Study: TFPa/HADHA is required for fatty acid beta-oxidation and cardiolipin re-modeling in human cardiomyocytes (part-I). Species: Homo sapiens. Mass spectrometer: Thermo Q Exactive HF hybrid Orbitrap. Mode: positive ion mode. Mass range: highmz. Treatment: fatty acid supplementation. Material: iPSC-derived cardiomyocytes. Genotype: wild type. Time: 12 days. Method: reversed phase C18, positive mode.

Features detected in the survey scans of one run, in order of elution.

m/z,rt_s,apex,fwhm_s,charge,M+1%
1650.1630,318,3.9e5,3,-,-
1882.3559,318,1.4e5,4,-,-
1612.0876,318,3.3e5,3,-,-
1647.2102,318,3.3e5,3,-,-
1892.3962,319,2.2e5,4,-,-
1608.1212,319,1.9e5,3,1,96
1903.8820,319,1.6e5,6,-,-
1705.1406,320,3.0e5,3,-,-
1905.3934,321,3.4e5,3,-,-
1917.4005,321,2.9e5,2,1,144
1538.6127,322,4.0e5,4,1,125
1898.4273,323,2.6e5,3,-,-
1566.1076,326,4.1e5,3,1,146
1581.6629,326,4.0e5,3,-,-
1970.4205,326,3.6e5,3,-,-
1948.4275,326,1.9e5,4,2,192
1607.1179,327,4.1e5,4,-,-
1651.1651,327,3.6e5,5,1,103
1961.4260,327,2.8e5,5,-,-
1959.4345,327,2.0e5,2,-,-
1281.8405,327,3.4e5,6,1,97
1978.9275,328,1.7e5,7,-,-
1543.2120,328,4.0e5,3,-,-
1983.4372,328,2.9e5,4,1,64
1982.9394,328,2.6e5,4,1,109
1642.1813,328,2.5e5,2,1,113
1973.4281,328,2.4e5,2,-,-
1607.6592,328,2.0e5,7,-,-
1993.4339,328,1.9e5,5,-,-
1985.9187,328,1.7e5,5,-,-
1611.6370,328,1.5e5,7,-,-
1996.4274,328,1.3e5,4,-,-
1589.1564,329,3.4e5,3,-,-
1992.9506,329,2.2e5,4,1,90
1582.6709,329,2.1e5,7,-,-
1585.6441,329,1.8e5,2,-,-
1621.6555,329,1.4e5,2,-,-
1213.3719,329,1.3e5,2,2,135
1610.6492,330,1.6e5,2,-,-
1328.0649,330,1.2e5,3,1,122
1653.1763,330,1.1e5,3,-,-
1990.4161,330,9.2e4,3,1,154
1944.4143,330,8.8e4,3,-,-
1482.0679,330,3.1e5,3,1,94
1612.1528,330,3.1e5,5,-,-
1320.0801,330,3.1e5,2,1,93
1452.0950,330,3.0e5,3,1,114
1634.1381,330,2.8e5,2,1,78
1508.1602,330,2.6e5,2,-,-
1995.9304,330,2.2e5,4,-,-
1960.9155,330,2.2e5,6,1,68
1973.9223,330,2.2e5,7,1,95
1976.9196,330,2.0e5,5,-,-
1546.2942,330,2.0e5,3,-,-
1984.9124,330,2.0e5,2,-,-
1598.6416,330,2.0e5,2,-,-
1596.6525,330,2.0e5,6,-,-
1971.4303,330,1.9e5,6,2,125
1975.4226,330,1.9e5,6,-,-
1590.6338,330,1.8e5,2,-,-
1951.9290,330,1.7e5,9,-,-
1967.9192,330,1.7e5,5,2,119
1574.6496,330,1.7e5,6,-,-
1629.1757,330,1.6e5,5,-,-
1951.4125,330,1.6e5,7,1,115
1616.1308,330,1.6e5,3,-,-
1978.4252,330,1.5e5,5,-,-
1214.3850,330,1.5e5,3,-,-
1986.9170,330,1.5e5,3,2,131
1994.4149,330,1.5e5,3,1,102
1606.6310,330,1.3e5,3,-,-
1613.6354,330,1.1e5,3,2,121
1997.4306,330,1.1e5,3,1,149
1601.6444,330,9.9e4,5,-,-
1474.0719,330,9.5e4,2,-,-
1620.6319,330,4.6e4,3,-,-
1960.4200,331,2.3e5,5,-,-
1580.6480,331,2.1e5,3,-,-
1587.6410,331,1.8e5,6,-,-
1955.9048,331,1.8e5,4,1,92
1985.4271,331,1.6e5,8,-,-
1476.0780,331,1.6e5,7,-,-
1964.4237,331,1.5e5,7,2,124
1579.6367,331,9.2e4,6,-,-
1962.3990,331,1.4e5,6,-,-
1988.4315,331,1.2e5,6,-,-
1622.6424,331,1.1e5,6,-,-
1608.6392,331,8.7e4,3,-,-
1998.9154,331,4.7e4,3,-,-
1991.9282,332,1.6e5,4,-,-
1625.1236,332,1.6e5,4,-,-
1591.6460,332,1.4e5,5,-,-
1592.6287,332,8.2e4,6,-,-
1937.9353,332,7.2e4,3,-,-
1927.9073,332,8.5e4,2,-,-
1215.3892,332,7.7e4,3,-,-
1583.6821,333,3.9e5,4,2,198
1594.6715,333,3.6e5,3,1,82
1566.1162,333,2.3e5,3,-,-
1576.6296,333,2.3e5,5,1,72
